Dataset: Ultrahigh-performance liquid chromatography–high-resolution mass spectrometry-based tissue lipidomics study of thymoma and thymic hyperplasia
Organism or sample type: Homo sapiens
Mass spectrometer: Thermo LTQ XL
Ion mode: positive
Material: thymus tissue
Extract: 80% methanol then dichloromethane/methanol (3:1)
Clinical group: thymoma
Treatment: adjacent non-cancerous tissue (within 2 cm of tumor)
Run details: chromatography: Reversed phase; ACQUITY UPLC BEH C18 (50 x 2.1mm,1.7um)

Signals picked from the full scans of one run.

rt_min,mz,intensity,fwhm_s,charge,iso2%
11.87,759.672,5.8e3,16,1,-
11.89,197.156,6.1e3,20,-,-
11.89,273.493,5.1e3,7,-,-
11.89,789.566,4.8e3,15,-,-
11.89,905.584,4.8e3,19,-,-
11.89,198.706,4.3e3,10,-,-
11.89,876.586,3.4e3,19,-,-
11.89,972.568,3.3e3,12,-,-
11.90,810.594,1.5e4,18,-,-
11.90,197.407,3.0e3,20,-,-
11.92,881.627,3.4e3,31,1,-
11.94,846.678,4.5e3,63,-,-
11.94,788.507,4.2e3,20,-,-
11.94,788.782,3.4e3,11,-,-
11.96,904.581,7.5e3,21,-,-
11.96,944.751,6.9e3,103,-,-
11.96,198.710,4.7e3,21,-,-
11.96,798.633,4.6e3,17,-,-
11.96,628.549,4.3e3,29,-,-
11.96,838.628,4.0e3,19,1,-
11.96,770.567,3.8e3,16,1,-
11.97,788.568,1.2e4,5,-,-
11.97,196.819,7.6e3,22,-,-
11.97,956.787,6.1e3,20,1,-
11.97,965.777,3.5e3,15,-,-
11.99,788.693,6.9e3,20,-,-
12.01,787.658,3.2e4,18,-,-
12.01,592.564,6.7e3,16,-,-
12.04,734.603,7.7e3,24,-,-
12.04,598.574,7.4e3,75,-,-
12.04,198.713,4.0e3,10,-,-
12.08,789.666,4.8e3,23,-,-
12.12,180.101,3.6e3,16,-,-
12.13,578.585,5.2e3,21,1,-
12.15,196.819,6.5e3,7,-,-
12.15,730.572,5.0e3,13,1,-
12.19,690.600,3.2e3,18,-,-
12.21,662.569,3.2e3,18,-,-
12.23,764.636,6.6e3,43,-,-
12.23,141.138,4.0e3,20,-,-
12.23,198.705,3.8e3,13,-,-
12.28,647.613,4.1e3,18,-,-
12.32,102.129,5.0e3,4,-,-
12.34,626.570,3.8e3,16,1,-
12.36,646.610,8.6e3,20,-,-
12.36,954.772,4.5e3,18,-,-
12.37,765.640,3.4e3,33,-,-
12.43,117.138,4.3e4,179,-,-
12.43,791.655,3.6e3,32,-,-
12.45,196.817,5.7e3,8,-,-
12.45,273.493,3.3e3,10,-,-
12.47,624.553,3.3e3,25,1,-
12.49,143.154,9.1e3,111,-,-
12.49,790.651,7.0e3,28,-,-
12.49,240.180,5.8e3,33,-,-
12.49,752.637,4.5e3,34,-,-
12.49,652.584,4.4e3,28,-,-
12.51,113.107,4.4e4,71,-,-
12.52,620.594,8.1e3,19,1,-
12.52,120.044,3.0e3,40,-,-
12.54,957.790,4.7e3,25,-,-
12.54,151.061,3.9e3,7,-,-
12.56,872.693,5.2e3,31,-,-
12.56,184.180,3.7e3,19,-,-
12.56,720.550,3.7e3,16,-,-
12.60,198.706,3.8e3,26,-,-
12.62,141.113,1.6e4,114,-,-
12.62,956.787,7.9e3,23,-,-
12.64,610.622,9.4e3,17,1,-
12.64,218.211,3.0e3,28,-,-
12.66,103.122,2.9e4,277,-,-
12.66,565.564,4.9e3,17,1,-
12.67,531.348,5.6e3,37,-,-
12.67,772.581,5.4e3,45,1,-
12.69,776.614,5.2e4,25,1,10
12.71,265.007,7.3e3,110,-,-
12.71,196.819,6.1e3,32,-,-
12.71,928.756,5.6e3,40,-,-
12.71,325.219,5.3e3,116,-,-
12.71,791.623,4.3e3,20,-,-
12.75,205.085,6.5e3,12,-,-
12.75,198.708,4.1e3,12,-,-
12.77,274.274,2.9e4,284,-,-
12.77,139.122,1.2e4,62,-,-
12.77,746.544,3.6e3,11,-,-
12.77,239.148,3.2e3,64,-,-
12.77,746.602,3.2e3,18,-,-
12.77,746.535,3.1e3,18,-,-
12.78,802.629,1.3e4,29,-,-
12.78,126.054,9.3e3,173,-,-
12.78,768.548,7.1e3,19,1,-
12.78,196.819,5.9e3,12,-,-
12.78,950.509,3.2e3,18,-,-
12.80,150.112,7.7e3,99,-,-
12.84,774.652,6.0e3,20,-,-
12.86,803.632,6.1e3,30,-,-
12.88,1080.766,3.0e3,16,2,-
12.92,196.154,6.2e3,38,-,-
12.93,130.158,2.5e4,239,-,-
12.97,504.511,3.1e3,19,-,-
